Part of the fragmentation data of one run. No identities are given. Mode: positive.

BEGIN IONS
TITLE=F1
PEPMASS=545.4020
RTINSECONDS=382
545.403 100
487.360 2
137.059 2
337.104 2
133.086 2
543.330 2
83.084 1
233.086 1
427.305 1
129.067 1
232.133 1
155.090 1
543.294 1
232.925 1
END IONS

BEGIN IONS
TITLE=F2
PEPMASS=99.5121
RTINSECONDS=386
97.009 100
88.003 27
98.007 24
97.132 18
87.004 17
79.000 16
79.995 13
80.970 5
END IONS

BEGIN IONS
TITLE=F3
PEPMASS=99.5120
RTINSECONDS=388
97.009 100
88.006 30
96.011 22
87.003 14
78.999 9
97.998 8
END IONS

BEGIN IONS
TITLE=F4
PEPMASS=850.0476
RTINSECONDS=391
808.005 100
675.982 23
245.933 20
227.921 18
248.911 15
583.978 10
232.921 9
164.955 9
809.012 9
227.002 8
129.940 8
558.268 8
808.990 8
451.952 8
END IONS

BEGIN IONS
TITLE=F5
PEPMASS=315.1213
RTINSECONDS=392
149.060 100
105.033 20
106.038 11
150.063 10
225.047 10
303.106 7
300.126 6
117.065 6
133.095 6
77.038 5
116.981 5
250.897 5
109.100 5
157.049 5
END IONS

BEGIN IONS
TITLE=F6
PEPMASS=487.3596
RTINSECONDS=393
487.361 100
485.121 8
201.161 4
251.233 4
126.959 3
81.071 3
192.020 3
99.046 3
313.279 3
351.110 3
99.117 3
106.075 3
112.049 3
446.281 3
END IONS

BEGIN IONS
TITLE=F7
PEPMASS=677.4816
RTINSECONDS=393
677.479 100
365.139 24
337.103 11
366.142 8
675.462 6
165.096 4
388.234 4
227.124 4
96.075 4
674.446 4
222.189 3
447.191 3
111.085 3
213.112 3
END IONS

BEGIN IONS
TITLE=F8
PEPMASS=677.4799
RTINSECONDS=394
677.477 100
365.141 32
337.105 16
657.446 4
82.946 4
242.068 4
674.422 4
91.053 4
147.113 4
149.049 4
375.248 4
175.149 4
160.993 4
257.172 3
END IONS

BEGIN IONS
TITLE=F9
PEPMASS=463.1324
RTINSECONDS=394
299.062 100
225.042 80
223.064 69
207.035 43
209.009 27
355.068 25
460.300 23
300.069 22
190.999 16
415.354 15
265.020 14
301.063 13
283.030 12
372.101 10
END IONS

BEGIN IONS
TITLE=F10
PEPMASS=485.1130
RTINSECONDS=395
485.116 100
94.075 9
482.313 9
483.316 7
111.086 7
154.123 7
299.064 7
453.294 7
446.330 6
482.364 6
179.107 6
185.912 6
75.046 6
131.001 6
END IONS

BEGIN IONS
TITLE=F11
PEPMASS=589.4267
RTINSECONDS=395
589.430 100
586.384 8
109.100 7
551.319 4
527.844 4
585.992 4
214.817 4
131.008 3
224.087 3
586.519 3
587.355 3
197.084 3
277.211 3
388.218 3
END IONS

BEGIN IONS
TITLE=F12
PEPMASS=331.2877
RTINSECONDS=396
149.059 100
313.270 96
85.100 47
83.084 28
239.237 25
221.222 20
97.102 19
158.995 19
167.069 16
194.871 16
314.267 15
267.130 14
315.292 14
145.098 13
END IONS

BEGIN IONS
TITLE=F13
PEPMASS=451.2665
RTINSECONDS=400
451.265 100
135.081 11
133.086 8
403.293 8
435.354 7
449.284 7
449.400 7
449.316 7
123.119 6
111.044 6
211.149 6
338.095 5
239.157 5
435.214 5
END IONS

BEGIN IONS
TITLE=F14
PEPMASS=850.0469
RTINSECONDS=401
807.999 100
808.996 32
675.982 27
245.937 25
359.949 18
563.972 17
846.553 12
350.174 12
523.958 10
227.928 10
93.071 9
190.857 9
117.072 9
299.914 9
END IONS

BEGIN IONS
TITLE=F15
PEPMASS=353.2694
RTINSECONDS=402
353.267 100
331.303 78
113.079 34
288.030 31
193.037 30
80.948 27
106.032 26
342.228 26
129.076 24
311.133 23
311.160 22
217.201 21
229.141 21
233.074 21
END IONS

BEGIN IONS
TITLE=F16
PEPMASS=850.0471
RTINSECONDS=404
808.002 100
809.008 12
227.920 11
655.971 11
807.928 11
675.978 10
95.087 8
248.917 8
175.992 8
850.053 8
696.801 7
234.966 7
243.939 7
193.087 7
END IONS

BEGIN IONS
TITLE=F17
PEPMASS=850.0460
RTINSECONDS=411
807.998 100
850.044 20
675.972 19
808.999 16
227.926 14
248.921 14
212.914 14
236.954 13
319.932 12
317.941 11
355.963 11
245.934 10
160.109 9
161.949 9
END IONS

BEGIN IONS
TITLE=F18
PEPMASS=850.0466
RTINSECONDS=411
808.001 100
809.011 22
675.973 19
850.040 13
248.912 11
365.141 8
695.970 8
807.918 7
185.950 7
563.973 6
523.954 6
167.940 5
299.929 5
245.948 5
END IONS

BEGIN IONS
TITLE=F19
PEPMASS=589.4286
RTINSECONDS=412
589.432 100
576.542 13
107.086 11
411.365 9
587.381 8
183.103 7
127.035 7
413.387 6
123.039 6
217.166 6
473.375 6
89.061 6
343.216 6
137.053 6
END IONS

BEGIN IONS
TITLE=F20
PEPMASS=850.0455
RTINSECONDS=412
808.004 100
850.049 25
809.003 21
228.905 8
543.971 7
847.584 7
675.973 7
232.926 7
236.963 6
471.955 6
317.942 6
807.896 6
182.971 5
247.925 5
END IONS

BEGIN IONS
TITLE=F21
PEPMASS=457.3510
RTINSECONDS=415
457.349 100
425.354 10
175.148 6
147.118 5
360.920 5
128.064 4
239.180 4
341.285 4
261.059 4
123.115 4
333.244 4
189.164 4
121.101 4
397.353 4
END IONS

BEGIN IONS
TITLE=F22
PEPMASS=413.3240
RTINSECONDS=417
413.324 100
95.086 10
160.123 10
229.122 9
192.908 7
393.357 7
411.347 6
119.091 6
383.830 6
234.029 5
123.041 5
395.362 5
91.054 5
98.055 5
END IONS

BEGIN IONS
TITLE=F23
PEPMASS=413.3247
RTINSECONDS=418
413.324 100
411.361 23
411.325 19
159.115 16
97.074 13
175.111 12
394.358 12
95.088 10
271.217 10
162.906 9
249.164 8
97.100 8
305.110 8
85.100 7
END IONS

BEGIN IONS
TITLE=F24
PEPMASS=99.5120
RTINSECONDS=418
97.010 100
88.005 40
98.007 24
89.000 14
78.999 13
87.004 8
96.011 6
77.995 6
96.983 4
79.017 3
97.934 3
END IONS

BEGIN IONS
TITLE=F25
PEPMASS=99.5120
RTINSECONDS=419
97.010 100
88.004 34
98.008 17
89.002 8
83.996 7
76.019 5
87.987 5
96.960 4
END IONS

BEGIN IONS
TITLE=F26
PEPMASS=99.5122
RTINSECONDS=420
97.010 100
78.997 15
96.012 10
88.003 7
97.954 6
86.940 5
END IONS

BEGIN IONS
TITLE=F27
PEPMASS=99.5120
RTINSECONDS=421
97.010 100
88.003 32
89.002 15
98.007 13
93.998 5
79.996 4
83.998 4
85.017 4
93.002 3
END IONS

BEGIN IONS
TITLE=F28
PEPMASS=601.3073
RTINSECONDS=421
601.311 100
527.242 13
599.412 8
179.065 7
443.184 6
259.039 6
321.210 6
159.018 5
135.081 5
233.087 5
369.117 5
97.103 5
124.011 5
135.003 5
END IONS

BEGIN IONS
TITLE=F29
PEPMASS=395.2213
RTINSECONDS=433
367.199 100
349.190 92
174.990 63
189.006 55
331.178 55
158.996 49
147.115 46
313.168 36
173.012 32
93.070 28
107.084 28
176.986 27
140.988 27
199.002 25
END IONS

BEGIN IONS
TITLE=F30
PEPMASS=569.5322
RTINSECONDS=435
569.533 100
77.004 5
75.025 5
113.076 5
567.356 4
481.059 4
95.087 4
134.067 3
203.007 3
147.092 3
266.191 3
322.254 3
145.087 3
197.017 3
END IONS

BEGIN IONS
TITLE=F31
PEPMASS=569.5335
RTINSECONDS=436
569.537 100
77.007 9
566.347 7
123.042 7
85.102 7
75.026 5
567.417 5
121.100 5
211.097 4
567.277 4
453.336 4
190.043 4
337.230 4
321.232 4
END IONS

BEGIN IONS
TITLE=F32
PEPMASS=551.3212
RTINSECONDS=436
551.321 100
89.057 11
457.343 9
115.966 9
191.001 9
549.382 9
117.961 8
95.085 7
247.931 7
355.072 7
288.182 7
365.159 7
225.107 6
495.241 6
END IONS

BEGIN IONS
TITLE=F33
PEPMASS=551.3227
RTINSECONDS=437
551.320 100
225.041 29
117.959 23
355.074 21
95.012 18
537.990 17
128.911 12
294.187 12
115.963 10
497.903 10
224.070 9
168.941 9
527.993 9
205.016 9
END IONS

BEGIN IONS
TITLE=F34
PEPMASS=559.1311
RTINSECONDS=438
559.130 100
357.067 13
223.071 11
225.052 9
227.167 7
116.079 6
207.137 6
224.066 6
282.045 5
333.053 5
237.034 4
355.068 4
207.021 4
284.994 4
END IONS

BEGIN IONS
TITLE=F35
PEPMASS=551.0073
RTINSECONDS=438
355.070 100
225.042 78
371.103 56
190.998 54
285.010 43
224.064 42
471.998 36
481.979 36
117.963 34
188.103 29
321.939 28
119.081 28
115.958 26
286.214 26
END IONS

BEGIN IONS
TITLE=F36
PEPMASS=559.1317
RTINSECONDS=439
559.139 100
282.052 19
373.092 15
207.144 13
356.061 12
285.007 12
349.716 11
535.356 11
297.081 11
390.229 11
190.116 10
309.125 10
413.177 10
468.019 10
END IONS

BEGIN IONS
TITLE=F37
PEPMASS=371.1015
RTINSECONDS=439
285.011 100
355.072 53
331.310 45
91.057 34
357.066 27
268.980 22
299.058 20
286.009 19
149.060 18
95.017 17
303.019 17
267.002 14
286.998 14
175.150 13
END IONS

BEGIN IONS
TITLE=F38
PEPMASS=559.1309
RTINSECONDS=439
559.130 100
373.106 10
283.037 7
174.001 7
147.102 6
187.153 6
358.061 6
226.047 6
370.048 6
142.083 5
198.021 5
177.103 5
223.064 5
312.802 5
END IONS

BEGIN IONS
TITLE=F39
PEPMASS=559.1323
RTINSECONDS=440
559.132 100
225.048 19
182.118 9
557.339 9
107.087 7
373.087 7
339.842 7
181.084 7
99.084 6
339.176 6
463.497 6
155.108 6
195.110 6
81.067 6
END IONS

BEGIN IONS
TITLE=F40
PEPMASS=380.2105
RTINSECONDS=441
339.186 100
357.189 72
337.171 70
189.007 60
174.986 51
130.999 49
143.000 46
359.195 43
185.011 35
341.181 31
191.002 30
141.020 29
170.993 27
213.035 27
END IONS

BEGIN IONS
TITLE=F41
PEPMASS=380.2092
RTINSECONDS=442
357.193 100
339.180 60
174.990 48
337.168 47
189.009 45
359.192 36
185.014 33
152.994 32
132.997 28
142.999 27
157.019 26
358.194 24
130.999 24
217.036 23
END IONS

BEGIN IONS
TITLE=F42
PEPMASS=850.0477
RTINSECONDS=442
808.000 100
809.003 20
850.042 14
227.926 13
246.919 7
210.918 7
654.951 7
563.966 7
655.972 7
337.947 6
675.990 6
442.313 6
451.942 6
245.940 6
END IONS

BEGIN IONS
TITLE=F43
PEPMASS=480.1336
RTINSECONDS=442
417.062 100
133.981 92
449.057 82
153.993 70
208.877 68
89.060 65
201.977 65
285.941 63
477.297 62
295.943 59
140.985 57
92.966 56
191.863 56
167.885 54
END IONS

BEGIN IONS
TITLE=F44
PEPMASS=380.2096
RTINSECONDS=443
357.194 100
339.184 81
185.011 67
189.006 64
140.997 63
152.995 49
170.993 48
142.999 46
337.167 39
185.048 34
187.006 33
174.990 32
172.990 32
181.053 32
END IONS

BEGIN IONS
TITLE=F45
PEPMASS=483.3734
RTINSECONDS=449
483.376 100
375.715 38
481.363 31
81.069 19
393.291 17
480.270 17
125.093 15
351.302 14
280.117 14
443.857 14
115.052 13
97.102 13
95.085 13
255.125 13
END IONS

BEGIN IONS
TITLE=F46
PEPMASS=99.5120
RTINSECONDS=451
97.009 100
88.005 70
78.998 14
98.000 9
84.991 8
83.996 6
76.929 4
END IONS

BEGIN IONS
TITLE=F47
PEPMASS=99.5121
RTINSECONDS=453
97.009 100
88.002 35
89.002 24
98.008 18
78.998 16
96.008 9
79.997 8
75.946 7
83.999 7
92.948 6
74.986 4
END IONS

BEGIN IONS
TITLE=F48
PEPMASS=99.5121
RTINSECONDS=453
97.009 100
78.999 47
88.005 46
89.002 20
98.000 10
84.945 8
79.997 7
96.009 4
END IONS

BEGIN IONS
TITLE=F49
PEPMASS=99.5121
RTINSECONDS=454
97.009 100
88.006 94
98.007 56
83.998 24
96.011 18
78.998 11
88.997 9
97.061 9
93.001 8
84.948 8
80.000 6
END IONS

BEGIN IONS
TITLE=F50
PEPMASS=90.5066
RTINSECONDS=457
88.002 100
89.004 61
83.995 55
88.023 22
87.006 21
79.999 21
END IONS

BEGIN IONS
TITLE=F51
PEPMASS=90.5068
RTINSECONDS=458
88.004 100
78.998 53
86.998 31
END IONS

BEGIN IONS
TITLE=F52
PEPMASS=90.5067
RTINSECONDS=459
88.004 100
79.996 29
89.002 25
78.997 24
END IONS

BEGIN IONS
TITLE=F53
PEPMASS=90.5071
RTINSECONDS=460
88.004 100
78.999 24
83.997 11
89.002 8
75.943 4
86.941 3
END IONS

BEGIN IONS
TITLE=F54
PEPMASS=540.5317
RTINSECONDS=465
522.527 100
523.531 38
256.262 17
266.284 16
299.296 16
285.306 15
137.133 14
284.297 14
537.242 13
249.181 12
302.307 12
540.539 12
504.513 11
522.463 10
END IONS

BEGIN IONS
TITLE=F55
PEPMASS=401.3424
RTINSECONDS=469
401.347 100
399.309 32
147.118 16
194.036 15
163.078 14
140.024 14
164.082 13
89.043 12
383.337 12
149.100 11
170.102 11
76.932 11
142.072 11
159.120 11
END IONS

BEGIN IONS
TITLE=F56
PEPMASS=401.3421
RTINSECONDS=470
117.961 100
399.268 98
81.070 75
291.265 67
229.985 61
135.967 59
95.076 58
83.084 55
88.041 55
380.735 55
163.073 51
354.829 51
399.318 49
205.005 48
END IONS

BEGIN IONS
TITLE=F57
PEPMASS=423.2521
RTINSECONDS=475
377.220 100
359.210 72
395.231 50
398.218 31
155.011 30
257.106 29
176.985 29
191.006 29
116.983 24
131.001 24
173.012 24
174.989 23
184.988 23
361.215 22
END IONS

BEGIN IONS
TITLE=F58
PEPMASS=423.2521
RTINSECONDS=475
395.235 100
359.211 82
377.224 45
361.204 33
174.992 26
95.084 26
199.023 23
187.027 23
185.009 22
379.223 18
186.982 17
231.050 17
116.985 16
341.198 16
END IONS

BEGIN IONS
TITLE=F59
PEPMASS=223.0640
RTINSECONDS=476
209.013 100
191.004 46
223.065 40
207.032 39
137.029 25
196.976 22
155.977 19
163.024 19
165.169 19
189.020 18
129.927 18
201.980 18
126.100 17
139.938 17
END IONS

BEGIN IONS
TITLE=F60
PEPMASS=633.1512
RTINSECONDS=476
633.155 100
227.047 14
373.094 13
372.104 13
225.044 12
268.995 10
323.154 9
357.270 8
357.066 8
300.070 7
356.068 7
355.079 7
223.062 7
361.030 7
END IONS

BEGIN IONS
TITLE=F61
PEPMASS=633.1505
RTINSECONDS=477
633.152 100
357.062 10
373.111 8
226.036 7
431.078 7
97.065 7
75.046 6
189.013 6
225.062 5
258.158 5
299.055 5
204.950 4
356.056 4
207.030 4
END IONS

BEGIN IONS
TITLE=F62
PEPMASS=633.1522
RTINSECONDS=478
633.150 100
373.110 14
358.075 12
359.028 9
213.069 7
357.067 7
93.071 7
303.065 7
253.916 6
267.996 6
586.388 6
432.094 6
86.095 6
138.037 6
END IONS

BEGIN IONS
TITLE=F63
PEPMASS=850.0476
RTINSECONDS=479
808.001 100
227.926 14
675.980 14
808.999 9
175.989 8
228.911 7
810.002 6
683.644 6
655.982 6
247.934 5
245.939 5
850.054 5
563.981 4
223.949 4
END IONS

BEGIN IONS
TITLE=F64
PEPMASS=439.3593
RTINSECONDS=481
439.359 100
149.096 17
437.198 12
235.137 11
119.064 11
179.106 10
151.111 10
159.119 10
253.107 9
123.079 9
233.051 9
102.064 9
175.145 9
193.161 9
END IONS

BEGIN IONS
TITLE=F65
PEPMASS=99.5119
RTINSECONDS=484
97.009 100
88.005 61
98.006 17
84.994 12
93.956 12
77.977 12
78.999 10
89.001 10
END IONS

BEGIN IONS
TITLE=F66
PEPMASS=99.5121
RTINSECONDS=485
97.010 100
88.005 42
89.002 9
98.006 9
79.001 5
93.003 5
94.941 2
END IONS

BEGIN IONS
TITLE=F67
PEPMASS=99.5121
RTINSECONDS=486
97.008 100
88.004 37
89.001 17
78.999 13
98.008 9
83.997 7
84.945 6
93.002 6
97.980 5
97.955 4
79.996 4
END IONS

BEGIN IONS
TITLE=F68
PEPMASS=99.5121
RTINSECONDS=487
97.009 100
98.007 28
88.003 14
89.003 12
78.997 8
84.949 3
83.990 2
END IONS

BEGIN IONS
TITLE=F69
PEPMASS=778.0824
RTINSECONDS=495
693.989 100
736.037 24
449.961 17
81.030 15
694.993 15
184.070 12
117.093 11
429.947 11
337.102 11
95.009 10
607.335 10
279.145 10
175.991 9
553.868 9
END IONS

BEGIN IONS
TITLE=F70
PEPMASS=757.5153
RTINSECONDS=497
757.518 100
99.080 6
252.262 5
244.170 4
403.002 4
457.320 4
85.093 4
121.099 4
562.219 4
248.239 3
394.714 3
115.963 3
217.884 3
116.078 3
END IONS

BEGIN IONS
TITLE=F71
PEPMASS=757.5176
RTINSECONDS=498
757.521 100
410.775 8
447.290 8
113.063 8
505.343 7
177.118 6
207.134 6
694.275 6
465.333 6
208.014 5
186.122 5
99.081 5
227.133 5
213.109 5
END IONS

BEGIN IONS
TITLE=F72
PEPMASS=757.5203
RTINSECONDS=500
757.519 100
719.993 9
244.145 7
115.076 7
619.387 6
186.120 6
365.135 6
690.750 6
146.095 6
273.226 5
123.046 5
255.016 5
209.083 5
710.524 5
END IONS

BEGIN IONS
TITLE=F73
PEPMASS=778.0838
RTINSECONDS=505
693.996 100
736.038 52
694.996 23
561.985 16
389.241 14
429.951 14
327.982 13
236.957 13
248.921 12
448.306 12
778.073 12
215.972 11
317.956 10
541.967 10
END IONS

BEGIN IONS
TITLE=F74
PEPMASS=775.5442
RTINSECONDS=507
693.989 100
117.089 42
389.253 32
505.335 31
447.295 27
243.945 25
81.031 23
736.039 22
561.975 21
184.075 21
175.130 19
563.372 18
694.999 18
409.958 15
END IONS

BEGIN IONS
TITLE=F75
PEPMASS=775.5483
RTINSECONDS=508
693.993 100
157.100 66
117.092 60
186.126 57
447.292 57
621.408 54
563.373 52
81.031 47
389.249 40
225.932 38
505.328 36
694.996 33
737.504 30
622.412 29
END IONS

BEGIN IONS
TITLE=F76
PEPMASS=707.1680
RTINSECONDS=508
707.172 100
184.072 40
371.095 19
268.978 13
359.025 13
300.068 12
207.032 12
372.070 12
337.111 11
287.017 11
147.123 11
299.074 11
301.056 11
360.024 10
END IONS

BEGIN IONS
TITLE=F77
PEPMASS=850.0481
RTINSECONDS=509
807.995 100
809.000 22
675.985 18
245.938 11
563.959 11
227.924 7
248.918 7
247.937 6
228.910 5
359.944 5
225.926 5
236.964 5
246.923 5
850.046 5
END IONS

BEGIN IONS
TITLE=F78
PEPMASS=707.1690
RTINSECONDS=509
707.166 100
207.031 21
357.068 18
373.105 15
355.075 12
356.078 11
372.104 10
299.061 8
281.050 8
430.082 8
268.999 7
285.013 7
227.035 7
365.141 7
END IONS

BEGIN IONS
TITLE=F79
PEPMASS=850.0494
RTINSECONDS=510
808.001 100
809.006 21
245.935 10
227.929 10
675.984 10
563.971 8
185.952 7
850.041 6
635.974 6
175.988 6
543.967 6
236.960 5
234.965 5
299.929 5
END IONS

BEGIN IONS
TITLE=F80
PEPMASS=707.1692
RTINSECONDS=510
707.170 100
184.074 29
267.002 19
356.075 11
355.071 10
371.100 10
579.981 10
227.043 9
365.135 9
281.053 9
372.107 9
145.100 9
373.106 9
429.090 8
END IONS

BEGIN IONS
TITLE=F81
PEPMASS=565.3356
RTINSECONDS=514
565.333 100
282.280 51
310.312 41
299.308 25
327.346 18
307.153 15
243.087 13
281.306 12
312.314 11
311.315 11
283.283 10
175.080 8
195.111 8
181.082 8
END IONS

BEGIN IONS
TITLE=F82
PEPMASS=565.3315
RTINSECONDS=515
565.338 100
310.315 49
311.315 21
282.279 18
281.301 16
299.305 16
283.287 9
309.323 9
327.374 7
112.989 7
308.185 7
113.133 6
228.880 6
137.078 6
END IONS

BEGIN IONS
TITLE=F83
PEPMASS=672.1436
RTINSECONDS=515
108.086 100
184.073 44
117.089 32
175.131 32
233.172 24
87.042 23
137.111 19
157.125 19
99.077 18
669.417 16
195.806 13
224.996 13
299.153 13
93.978 13
END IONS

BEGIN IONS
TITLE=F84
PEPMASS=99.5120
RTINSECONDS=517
97.009 100
88.004 48
98.008 18
89.003 17
93.001 14
78.996 11
79.998 4
END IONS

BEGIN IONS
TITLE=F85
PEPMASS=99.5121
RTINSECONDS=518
97.009 100
88.004 88
98.006 23
91.004 9
79.996 8
84.943 6
78.997 6
94.857 3
END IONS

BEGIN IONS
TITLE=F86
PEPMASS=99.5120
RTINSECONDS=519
97.010 100
98.007 63
88.004 51
78.999 20
76.931 10
80.104 7
89.000 6
84.043 5
96.986 4
END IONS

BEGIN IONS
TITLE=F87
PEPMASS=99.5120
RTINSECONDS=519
97.009 100
88.004 68
98.006 29
89.000 18
88.116 8
91.009 6
78.999 5
83.937 4
89.088 3
77.929 3
92.944 2
END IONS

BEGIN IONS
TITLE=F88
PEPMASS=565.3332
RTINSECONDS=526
565.339 100
310.312 18
282.283 15
299.306 14
81.070 6
309.319 6
310.282 6
95.089 6
283.276 5
121.104 5
264.264 5
562.964 5
97.026 5
290.931 5
END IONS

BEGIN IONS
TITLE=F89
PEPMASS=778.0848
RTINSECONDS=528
693.992 100
561.976 25
736.022 12
694.993 9
175.131 9
246.924 8
579.977 8
449.954 8
153.988 7
267.000 6
285.011 6
541.969 6
318.937 6
563.842 5
END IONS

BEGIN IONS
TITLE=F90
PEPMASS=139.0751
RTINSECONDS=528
139.077 100
98.095 8
116.971 7
81.035 6
95.049 6
97.064 5
84.929 4
END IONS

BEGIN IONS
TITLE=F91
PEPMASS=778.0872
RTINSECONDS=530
693.995 100
736.039 19
695.000 14
225.931 12
775.579 10
429.947 9
737.031 8
117.092 7
561.964 7
228.907 7
153.058 6
243.940 5
223.941 5
297.925 5
END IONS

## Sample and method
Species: Homo sapiens
MS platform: maXis
Preparation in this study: Stool extracted with ethanol/methanol, diluted 2x, injected in 50% MeOH. Bruker maXis Impact, C18 reversed-phase UHPLC, positive-mode LC-MS/MS.
Clinical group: vaginal birth
Extract: 90% EtOH
Treatment: antibiotic use within <1 month
Material: stool
Study: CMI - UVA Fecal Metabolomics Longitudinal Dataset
